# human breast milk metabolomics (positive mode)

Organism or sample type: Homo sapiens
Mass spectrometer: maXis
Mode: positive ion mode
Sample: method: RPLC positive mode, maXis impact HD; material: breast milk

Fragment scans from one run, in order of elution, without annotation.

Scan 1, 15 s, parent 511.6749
ABUNDANT, >33%:
138.056, 245.052
LESS ABUNDANT, 8-33%:
126.055, 143.020, 144.065, 168.066, 169.035, 186.077, 187.046, 203.041, 204.087, 246.054, 263.062, 264.065, 305.072, 365.102
LOW ABUNDANCE, <8%:
97.029, 139.060, 155.019, 161.031, 185.030, 197.029, 244.067, 247.052, 265.061, 286.078, 307.072, 388.109

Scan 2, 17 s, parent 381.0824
ABUNDANT, >33%:
381.080
LOW ABUNDANCE, <8%:
143.013, 155.029, 173.087, 174.051, 245.046, 284.744, 305.080, 308.695, 374.419

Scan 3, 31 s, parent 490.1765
ABUNDANT, >33%:
102.056, 130.051, 148.061
LESS ABUNDANT, 8-33%:
84.044, 131.055, 145.052, 147.079, 149.068, 163.058, 279.040
LOW ABUNDANCE, <8%:
71.908, 101.024, 139.002, 151.043, 155.026, 157.973, 174.967, 187.056, 200.045, 220.158, 222.124, 232.035, 236.985, 258.986, 277.044, 295.009, 296.995, 305.072

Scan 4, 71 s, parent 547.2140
ABUNDANT, >33%:
188.071
LESS ABUNDANT, 8-33%:
146.060, 189.075, 205.098
LOW ABUNDANCE, <8%:
84.044, 117.078, 118.069, 133.078, 134.087, 136.933, 142.065, 144.080, 159.089, 190.077, 196.010, 224.983, 263.974, 265.993, 279.035, 297.002, 333.244, 361.847, 366.109, 388.858, 398.930, 436.933, 457.113, 464.971

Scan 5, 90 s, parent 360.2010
ABUNDANT, >33%:
102.091
LESS ABUNDANT, 8-33%:
81.032, 85.029, 91.040, 95.088, 99.041, 101.018, 110.033, 123.117, 127.041, 129.132, 145.049, 160.970, 163.063, 163.086, 190.964, 199.095, 213.026, 223.988, 225.025, 226.880, 228.927, 241.137, 247.926, 298.374, 299.023, 352.993, 360.201

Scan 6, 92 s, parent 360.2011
ABUNDANT, >33%:
102.091
LESS ABUNDANT, 8-33%:
70.975, 81.068, 85.028, 95.086, 97.028, 101.026, 104.095, 123.116, 124.120, 128.113, 130.112, 145.053, 149.007, 162.921, 163.062, 182.033, 189.043, 191.033, 196.119, 198.970, 204.084, 237.968, 278.940, 360.201
LOW ABUNDANCE, <8%:
80.056, 98.031, 154.935

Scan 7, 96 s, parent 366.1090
ABUNDANT, >33%:
98.098, 131.000, 171.029, 215.774, 228.080, 245.089, 305.094, 330.882, 366.110
LESS ABUNDANT, 8-33%:
102.091, 145.014, 211.971, 214.957, 231.055, 243.976, 249.004, 254.913, 258.986, 260.954, 265.880, 267.031, 271.910, 297.838, 297.917, 302.947, 312.192, 347.094, 348.093

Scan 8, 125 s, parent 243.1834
ABUNDANT, >33%:
102.091
LESS ABUNDANT, 8-33%:
84.081, 85.028, 85.064, 123.117
LOW ABUNDANCE, <8%:
56.970, 79.055, 81.069, 81.091, 86.055, 92.059, 94.077, 95.086, 96.086, 101.025, 103.095, 103.110, 104.030, 104.091, 116.112, 128.105, 129.107, 138.138, 163.040, 169.098, 184.169, 187.100, 211.098

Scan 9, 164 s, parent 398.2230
ABUNDANT, >33%:
195.112, 292.167
LESS ABUNDANT, 8-33%:
113.113, 116.069, 120.084, 126.055, 138.096, 139.103, 155.986, 163.968, 167.026, 167.121, 179.117, 198.971, 213.124, 228.960, 229.951, 232.970, 241.959, 246.966, 247.010, 250.972, 264.174, 295.995, 297.927, 319.075, 361.223, 389.219

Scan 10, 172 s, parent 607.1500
ABUNDANT, >33%:
301.073
LESS ABUNDANT, 8-33%:
302.077, 303.075, 329.065
LOW ABUNDANCE, <8%:
56.955, 158.093, 173.123, 179.090, 186.027, 197.077, 208.015, 226.025, 227.033, 247.857, 301.016, 301.117, 302.930, 307.090, 314.148, 330.066, 387.022, 394.209, 408.865, 412.203, 423.189, 432.200, 442.087, 508.755

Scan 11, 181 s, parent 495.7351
ABUNDANT, >33%:
110.071, 152.082, 205.118, 207.087, 219.087, 235.084, 236.101, 252.113, 254.112, 294.120, 378.141
LESS ABUNDANT, 8-33%:
97.029, 137.082, 159.110, 162.066, 179.091, 187.108, 195.077, 216.077, 231.090, 261.101, 272.123, 276.112, 295.119, 332.133, 360.133, 414.161, 475.195

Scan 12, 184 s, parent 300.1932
ABUNDANT, >33%:
102.090, 123.117, 145.050, 202.109
LESS ABUNDANT, 8-33%:
77.042, 83.075, 95.085, 98.976, 100.075, 115.037, 124.128, 146.057, 146.976, 156.100, 159.064, 166.020, 185.112, 186.993, 192.994, 193.140, 197.133, 203.111, 204.131, 221.076, 228.123, 243.014, 267.171, 284.183

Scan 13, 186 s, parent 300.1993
ABUNDANT, >33%:
145.052, 202.110
LESS ABUNDANT, 8-33%:
84.080, 99.047, 101.028, 102.091, 108.075, 115.042, 119.093, 121.099, 121.989, 123.121, 125.060, 128.106, 131.002, 132.973, 136.987, 146.052, 167.018, 193.142, 203.110, 208.214, 210.109, 214.954, 228.125, 246.064, 260.090, 264.980

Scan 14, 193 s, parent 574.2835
ABUNDANT, >33%:
110.072, 156.076, 240.138
LESS ABUNDANT, 8-33%:
84.044, 84.080, 112.065, 115.092, 129.103, 138.091, 153.105, 159.074, 183.155, 187.071, 187.148, 201.109, 237.141, 252.172, 269.165, 286.123, 298.176, 318.115, 345.174, 349.186, 371.230, 380.732, 384.168, 468.276, 492.221

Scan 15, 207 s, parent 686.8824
ABUNDANT, >33%:
119.082, 183.150, 195.077, 211.145, 230.114, 282.181
LESS ABUNDANT, 8-33%:
110.071, 184.152, 202.118, 205.118, 212.103, 231.117, 252.110, 283.185, 308.183, 325.185, 334.188, 365.207, 365.705, 379.171, 413.731, 414.232, 415.255, 448.229, 456.276, 519.265, 572.328, 572.830

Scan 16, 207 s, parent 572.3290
ABUNDANT, >33%:
110.071, 183.149, 211.146, 365.206
LESS ABUNDANT, 8-33%:
169.134, 184.155, 205.118, 207.088, 212.147, 252.109, 282.181, 283.183, 308.184, 308.684, 334.189, 365.705, 379.228, 413.733, 434.223, 448.228, 450.302, 476.229, 478.298, 519.267
LOW ABUNDANCE, <8%:
195.075, 377.228, 379.173, 449.233

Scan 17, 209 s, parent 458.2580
ABUNDANT, >33%:
110.071, 118.086, 119.081, 141.103, 159.116, 167.080, 183.148, 205.122, 207.089, 211.145, 230.112, 237.135, 252.108, 282.180, 379.226
LESS ABUNDANT, 8-33%:
111.071, 112.082, 140.071, 195.076, 214.162, 231.117, 263.135, 264.145, 306.191, 308.180, 309.182, 316.175, 334.185

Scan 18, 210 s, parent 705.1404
ABUNDANT, >33%:
229.155
LESS ABUNDANT, 8-33%:
183.150, 230.157
LOW ABUNDANCE, <8%:
101.071, 102.054, 112.086, 115.090, 129.103, 147.077, 157.109, 169.132, 180.059, 195.076, 197.128, 297.112, 297.191, 314.143, 382.259, 422.782, 431.288, 432.287, 556.017, 588.339, 588.376, 625.920, 641.019, 644.013, 674.853

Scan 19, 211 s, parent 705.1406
ABUNDANT, >33%:
229.155
LESS ABUNDANT, 8-33%:
157.107, 227.101, 230.157
LOW ABUNDANCE, <8%:
84.046, 84.082, 86.096, 129.073, 130.050, 136.074, 165.105, 171.150, 175.076, 182.094, 195.111, 213.110, 222.136, 352.105, 365.106, 444.247, 467.354, 588.017, 611.871, 644.006, 681.904, 686.698, 689.827, 692.719

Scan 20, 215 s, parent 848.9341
ABUNDANT, >33%:
116.071, 119.082, 143.082, 161.093, 183.149, 205.117, 211.145, 227.103, 230.114, 244.128, 245.113, 272.125, 273.130, 282.183, 294.105, 308.122, 365.201, 365.703, 415.257, 448.229, 572.331, 572.834, 729.402, 730.403
LESS ABUNDANT, 8-33%:
264.096, 356.146, 470.275, 513.789

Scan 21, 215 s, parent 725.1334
ABUNDANT, >33%:
229.155
LESS ABUNDANT, 8-33%:
183.152, 230.158
LOW ABUNDANCE, <8%:
102.054, 115.086, 129.096, 130.050, 157.110, 181.097, 184.154, 185.093, 205.094, 226.118, 227.119, 230.107, 240.098, 263.139, 436.251, 458.255, 467.344, 556.383, 564.562, 615.313, 630.708, 671.700, 675.410, 694.287, 715.397

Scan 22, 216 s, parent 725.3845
ABUNDANT, >33%:
229.155, 230.159
LESS ABUNDANT, 8-33%:
112.090, 130.102, 141.062, 180.051, 183.148, 205.088, 206.094, 211.151, 226.985, 228.133, 229.204, 231.154, 252.182, 271.117, 279.172, 298.171, 419.708, 439.287, 457.224, 457.929, 458.253, 491.824, 493.726, 541.901, 683.389, 696.379

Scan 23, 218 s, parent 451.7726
ABUNDANT, >33%:
263.139, 268.128
LESS ABUNDANT, 8-33%:
82.983, 84.079, 86.099, 120.078, 129.103, 130.053, 131.009, 157.098, 158.100, 166.085, 169.137, 181.100, 185.095, 197.166, 199.107, 217.087, 221.087, 225.155, 226.119, 258.144, 264.145, 269.135, 286.135, 294.868, 312.191, 398.224

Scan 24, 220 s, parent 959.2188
ABUNDANT, >33%:
286.177
LESS ABUNDANT, 8-33%:
183.150, 189.124, 211.144, 287.180
LOW ABUNDANCE, <8%:
86.096, 143.118, 171.115, 184.152, 212.149, 288.182, 385.245, 858.402, 858.903, 930.429

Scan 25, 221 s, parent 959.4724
ABUNDANT, >33%:
286.177
LESS ABUNDANT, 8-33%:
183.149, 211.144, 287.179
LOW ABUNDANCE, <8%:
86.096, 102.055, 143.120, 169.135, 171.114, 184.156, 189.125, 212.146, 272.174, 288.187, 385.244, 680.310, 729.352, 809.900, 858.396, 858.896, 930.429

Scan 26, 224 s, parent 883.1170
ABUNDANT, >33%:
183.150, 211.145, 286.176, 287.179
LESS ABUNDANT, 8-33%:
141.032, 157.110, 184.153, 197.128, 212.143, 295.148, 444.234, 529.266
LOW ABUNDANCE, <8%:
132.989, 146.988, 169.160, 171.091, 171.167, 248.120, 294.129, 367.198, 385.243, 401.231, 463.733, 577.367, 603.609, 615.989, 743.804, 863.422

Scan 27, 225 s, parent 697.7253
ABUNDANT, >33%:
129.101, 171.150, 183.148, 198.125, 199.144, 226.118, 226.151, 227.101
LESS ABUNDANT, 8-33%:
115.087, 166.054, 169.132, 170.136, 197.131, 200.140, 211.144, 215.145, 228.105, 263.143, 310.210, 322.043, 345.180, 345.216, 425.292, 522.320, 565.298, 600.267, 659.362, 679.363

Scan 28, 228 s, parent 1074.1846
ABUNDANT, >33%:
211.144, 286.176
LESS ABUNDANT, 8-33%:
183.150, 213.147, 287.176
LOW ABUNDANCE, <8%:
86.096, 87.113, 184.151, 189.124, 205.091, 212.147, 244.093, 270.150, 274.085, 286.239, 385.243, 386.243, 401.249, 667.795, 840.365, 846.044, 894.289, 897.055, 940.818, 980.452, 981.440, 1005.839, 1039.915

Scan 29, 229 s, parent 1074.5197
ABUNDANT, >33%:
211.144, 286.177
LESS ABUNDANT, 8-33%:
82.064, 86.098, 88.052, 136.078, 183.152, 184.153, 189.123, 204.088, 217.005, 287.176, 385.241, 455.283, 495.752, 504.197, 621.259, 623.769, 694.298, 756.370, 801.840, 852.714, 881.736, 940.787, 979.553, 1001.556, 1011.830, 1056.996

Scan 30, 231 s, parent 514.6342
ABUNDANT, >33%:
129.103, 197.105, 263.139
LESS ABUNDANT, 8-33%:
86.099, 152.142, 155.081, 157.097, 169.133, 170.139, 171.115, 181.100, 185.094, 188.142, 197.127, 199.107, 214.130, 264.141, 268.131, 268.175, 285.203, 286.140, 296.173, 312.191, 313.199, 329.217, 416.241, 444.239
LOW ABUNDANCE, <8%:
214.154
